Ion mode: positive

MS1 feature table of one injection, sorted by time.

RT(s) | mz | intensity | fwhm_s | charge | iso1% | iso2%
950 | 406.310 | 3.4e1 | 4 | - | - | -
950 | 145.959 | 3.2e1 | 5 | - | - | -
950 | 656.543 | 2.7e1 | 5 | - | - | -
950 | 397.200 | 2.6e1 | 5 | - | - | -
950 | 541.510 | 2.4e1 | 7 | - | - | -
950 | 742.644 | 1.7e1 | 8 | - | - | -
950 | 140.964 | 1.1e1 | 5 | - | - | -
950 | 257.120 | 7.1e0 | 5 | - | - | -
951 | 555.526 | 3.4e1 | 9 | - | - | -
951 | 649.605 | 3.3e1 | 6 | - | - | -
951 | 537.485 | 2.8e1 | 4 | - | - | -
951 | 549.489 | 2.2e1 | 6 | - | - | -
951 | 531.462 | 1.0e1 | 5 | - | - | -
951 | 616.528 | 4.7e1 | 9 | - | - | -
951 | 526.494 | 4.6e1 | 6 | - | - | -
951 | 539.496 | 2.7e1 | 5 | - | - | -
951 | 758.504 | 2.7e1 | 6 | - | - | -
951 | 273.157 | 2.0e1 | 12 | - | - | -
951 | 615.524 | 1.7e1 | 5 | - | - | -
951 | 265.959 | 1.7e1 | 3 | - | - | -
952 | 636.595 | 5.3e1 | 3 | - | - | -
952 | 520.446 | 3.1e1 | 3 | - | - | -
952 | 611.587 | 2.5e1 | 7 | - | - | -
952 | 146.978 | 2.3e1 | 6 | - | - | -
952 | 115.973 | 1.6e1 | 10 | - | - | -
952 | 672.579 | 4.3e1 | 10 | - | - | -
952 | 605.544 | 3.6e1 | 6 | - | - | -
952 | 498.473 | 2.7e1 | 3 | - | - | -
952 | 102.134 | 2.0e1 | 15 | - | - | -
952 | 759.494 | 1.6e1 | 6 | - | - | -
953 | 582.545 | 5.5e1 | 3 | - | - | -
953 | 632.561 | 5.5e1 | 28 | - | - | -
953 | 660.583 | 4.7e1 | 20 | - | - | -
953 | 676.624 | 3.7e1 | 4 | - | - | -
953 | 553.518 | 3.1e1 | 6 | - | - | -
953 | 532.444 | 2.4e1 | 5 | - | - | -
953 | 450.344 | 2.0e1 | 3 | - | - | -
953 | 591.516 | 4.2e1 | 14 | - | - | -
953 | 623.581 | 3.4e1 | 8 | - | - | -
953 | 598.554 | 2.7e1 | 4 | - | - | -
953 | 464.369 | 2.6e1 | 6 | - | - | -
953 | 528.510 | 2.5e1 | 14 | - | - | -
953 | 494.423 | 2.3e1 | 4 | - | - | -
953 | 427.273 | 2.2e1 | 8 | - | - | -
953 | 443.305 | 1.5e1 | 5 | - | - | -
953 | 138.973 | 1.2e1 | 5 | - | - | -
954 | 861.407 | 5.4e1 | 26 | - | - | -
954 | 540.516 | 4.7e1 | 5 | - | - | -
954 | 546.457 | 4.3e1 | 10 | - | - | -
954 | 614.527 | 3.7e1 | 5 | - | - | -
954 | 600.508 | 2.8e1 | 5 | - | - | -
954 | 165.991 | 2.0e1 | 6 | - | - | -
954 | 518.435 | 1.9e1 | 6 | - | - | -
954 | 436.339 | 1.8e1 | 5 | - | - | -
954 | 885.381 | 1.2e1 | 7 | - | - | -
954 | 596.558 | 5.5e1 | 10 | - | - | -
954 | 182.958 | 3.4e1 | 7 | - | - | -
954 | 520.462 | 2.6e1 | 5 | - | - | -
954 | 556.524 | 2.3e1 | 4 | - | - | -
954 | 185.113 | 1.5e1 | 8 | - | - | -
954 | 114.019 | 1.2e1 | 4 | - | - | -
955 | 646.566 | 4.8e1 | 5 | - | - | -
955 | 602.522 | 4.3e1 | 4 | - | - | -
955 | 508.440 | 4.2e1 | 9 | - | - | -
955 | 633.554 | 3.3e1 | 5 | - | - | -
955 | 243.881 | 2.7e1 | 3 | - | - | -
955 | 558.450 | 2.1e1 | 6 | - | - | -
955 | 457.282 | 1.6e1 | 5 | - | - | -
955 | 284.896 | 1.5e1 | 9 | - | - | -
955 | 662.607 | 5.3e1 | 5 | - | - | -
955 | 644.560 | 5.0e1 | 5 | - | - | -
955 | 883.383 | 4.4e1 | 19 | - | - | -
955 | 621.557 | 3.7e1 | 5 | - | - | -
955 | 598.583 | 2.6e1 | 4 | - | - | -
955 | 584.571 | 1.9e1 | 2 | - | - | -
955 | 722.689 | 1.5e1 | 6 | - | - | -
956 | 522.466 | 4.2e1 | 7 | 1 | 54 | -
956 | 498.457 | 2.6e1 | 5 | - | - | -
956 | 696.594 | 2.6e1 | 4 | - | - | -
956 | 182.187 | 2.3e1 | 5 | - | - | -
956 | 158.959 | 1.4e1 | 7 | - | - | -
956 | 588.507 | 4.7e1 | 6 | 1 | 60 | -
956 | 560.479 | 3.6e1 | 15 | - | - | -
956 | 182.964 | 3.0e1 | 3 | - | - | -
956 | 145.955 | 2.7e1 | 13 | - | - | -
956 | 705.640 | 2.4e1 | 6 | - | - | -
956 | 217.102 | 1.4e1 | 6 | - | - | -
956 | 138.986 | 1.0e1 | 4 | - | - | -
957 | 662.600 | 5.5e1 | 7 | - | - | -
957 | 593.529 | 4.2e1 | 6 | - | - | -
957 | 671.569 | 1.7e1 | 4 | - | - | -
957 | 703.617 | 1.6e1 | 3 | - | - | -
957 | 536.484 | 5.1e1 | 8 | - | - | -
957 | 607.542 | 3.6e1 | 12 | - | - | -
957 | 629.523 | 2.1e1 | 4 | - | - | -
957 | 740.638 | 2.0e1 | 5 | - | - | -
958 | 646.576 | 4.9e1 | 12 | - | - | -
958 | 674.599 | 4.6e1 | 30 | - | - | -
958 | 595.551 | 3.7e1 | 16 | - | - | -
958 | 141.987 | 3.7e1 | 11 | - | - | -
958 | 158.963 | 2.1e1 | 7 | - | - | -
958 | 730.682 | 1.7e1 | 5 | - | - | -
958 | 857.428 | 1.2e1 | 6 | - | - | -
958 | 716.141 | 1.2e1 | 7 | - | - | -
958 | 883.372 | 3.9e1 | 3 | - | - | -
958 | 141.988 | 3.7e1 | 4 | - | - | -
958 | 567.519 | 3.7e1 | 4 | - | - | -
958 | 704.625 | 2.9e1 | 6 | - | - | -
958 | 482.431 | 2.3e1 | 6 | - | - | -
958 | 170.098 | 1.4e1 | 6 | - | - | -
958 | 136.023 | 1.4e1 | 8 | - | - | -
959 | 579.522 | 4.3e1 | 23 | - | - | -
959 | 577.512 | 3.5e1 | 12 | - | - | -
959 | 561.466 | 2.5e1 | 8 | - | - | -
959 | 223.980 | 2.2e1 | 13 | - | - | -
959 | 728.640 | 1.5e1 | 5 | - | - | -
959 | 647.569 | 3.9e1 | 13 | - | - | -
959 | 574.490 | 3.7e1 | 3 | - | - | -
959 | 702.632 | 3.4e1 | 2 | - | - | -
959 | 690.634 | 3.2e1 | 3 | - | - | -
959 | 631.534 | 3.1e1 | 4 | - | - | -
959 | 145.959 | 2.8e1 | 5 | - | - | -
959 | 113.020 | 2.3e1 | 3 | - | - | -
959 | 768.639 | 1.0e1 | 5 | - | - | -
960 | 184.984 | 5.3e1 | 15 | - | - | -
960 | 536.478 | 5.2e1 | 15 | - | - | -
960 | 111.525 | 4.5e1 | 17 | - | - | -
960 | 621.567 | 3.9e1 | 7 | - | - | -
960 | 698.610 | 3.0e1 | 3 | - | - | -
960 | 498.470 | 2.6e1 | 7 | - | - | -
960 | 615.511 | 2.6e1 | 14 | - | - | -
960 | 537.472 | 2.5e1 | 5 | - | - | -
960 | 556.542 | 2.5e1 | 6 | - | - | -
960 | 182.192 | 2.2e1 | 9 | - | - | -
960 | 685.577 | 1.8e1 | 4 | - | - | -
960 | 547.473 | 1.7e1 | 5 | - | - | -
960 | 664.617 | 5.4e1 | 6 | - | - | -
960 | 607.552 | 3.8e1 | 4 | - | - | -
960 | 561.486 | 2.3e1 | 5 | - | - | -
960 | 640.515 | 2.3e1 | 12 | - | - | -
960 | 744.644 | 1.7e1 | 5 | - | - | -
961 | 637.599 | 3.4e1 | 5 | - | - | -
961 | 563.482 | 3.3e1 | 4 | - | - | -
961 | 575.491 | 2.7e1 | 4 | - | - | -
961 | 103.961 | 1.9e1 | 4 | - | - | -
961 | 671.568 | 1.9e1 | 5 | - | - | -
961 | 112.095 | 1.8e1 | 7 | - | - | -
961 | 715.125 | 1.1e1 | 5 | - | - | -
961 | 638.593 | 4.9e1 | 6 | - | - | -
961 | 616.533 | 4.7e1 | 6 | - | - | -
961 | 597.564 | 2.6e1 | 5 | - | - | -
961 | 570.558 | 2.5e1 | 5 | - | - | -
961 | 529.346 | 2.1e1 | 5 | - | - | -
962 | 624.578 | 4.7e1 | 4 | - | - | -
962 | 113.017 | 2.5e1 | 3 | - | - | -
962 | 601.506 | 2.2e1 | 5 | - | - | -
962 | 617.358 | 2.1e1 | 5 | - | - | -
962 | 514.495 | 2.0e1 | 3 | - | - | -
962 | 536.467 | 5.1e1 | 6 | - | - | -
962 | 635.576 | 4.0e1 | 7 | - | - | -
962 | 702.621 | 2.9e1 | 4 | - | - | -
962 | 158.968 | 2.3e1 | 4 | - | - | -
962 | 129.992 | 1.9e1 | 10 | - | - | -
962 | 863.402 | 1.0e1 | 4 | - | - | -
963 | 675.607 | 2.2e1 | 4 | - | - | -
963 | 653.609 | 2.1e1 | 6 | - | - | -
963 | 492.412 | 1.7e1 | 5 | - | - | -
963 | 484.447 | 1.6e1 | 3 | - | - | -
964 | 644.556 | 4.2e1 | 11 | - | - | -
964 | 560.471 | 3.2e1 | 5 | - | - | -
964 | 485.314 | 2.5e1 | 6 | - | - | -
964 | 500.475 | 1.7e1 | 10 | - | - | -
964 | 754.610 | 1.0e1 | 2 | - | - | -
964 | 441.283 | 5.0e1 | 8 | - | - | -
964 | 666.628 | 4.8e1 | 4 | - | - | -
964 | 111.522 | 4.4e1 | 7 | - | - | -
964 | 658.561 | 3.4e1 | 4 | - | - | -
964 | 651.605 | 2.9e1 | 4 | - | - | -
964 | 215.127 | 1.7e1 | 4 | - | - | -
964 | 480.420 | 1.7e1 | 5 | - | - | -
965 | 690.629 | 3.5e1 | 2 | - | - | -
965 | 567.514 | 3.3e1 | 5 | - | - | -
965 | 555.523 | 3.1e1 | 5 | - | - | -
965 | 700.607 | 2.7e1 | 6 | - | - | -
965 | 442.293 | 1.4e1 | 4 | - | - | -
965 | 783.501 | 1.1e1 | 6 | - | - | -
965 | 542.534 | 2.6e1 | 5 | - | - | -
965 | 716.632 | 2.3e1 | 8 | - | - | -
965 | 611.589 | 2.0e1 | 2 | - | - | -
965 | 714.623 | 1.9e1 | 3 | - | - | -
966 | 602.525 | 4.8e1 | 5 | - | - | -
966 | 129.984 | 1.7e1 | 4 | - | - | -
966 | 540.504 | 5.5e1 | 13 | - | - | -
966 | 526.499 | 4.2e1 | 5 | - | - | -
966 | 656.556 | 3.4e1 | 2 | - | - | -
966 | 534.461 | 3.3e1 | 6 | - | - | -
966 | 537.483 | 2.5e1 | 6 | - | - | -
966 | 665.616 | 2.4e1 | 3 | - | - | -
966 | 862.424 | 2.3e1 | 5 | - | - | -
966 | 113.020 | 1.9e1 | 4 | - | - | -
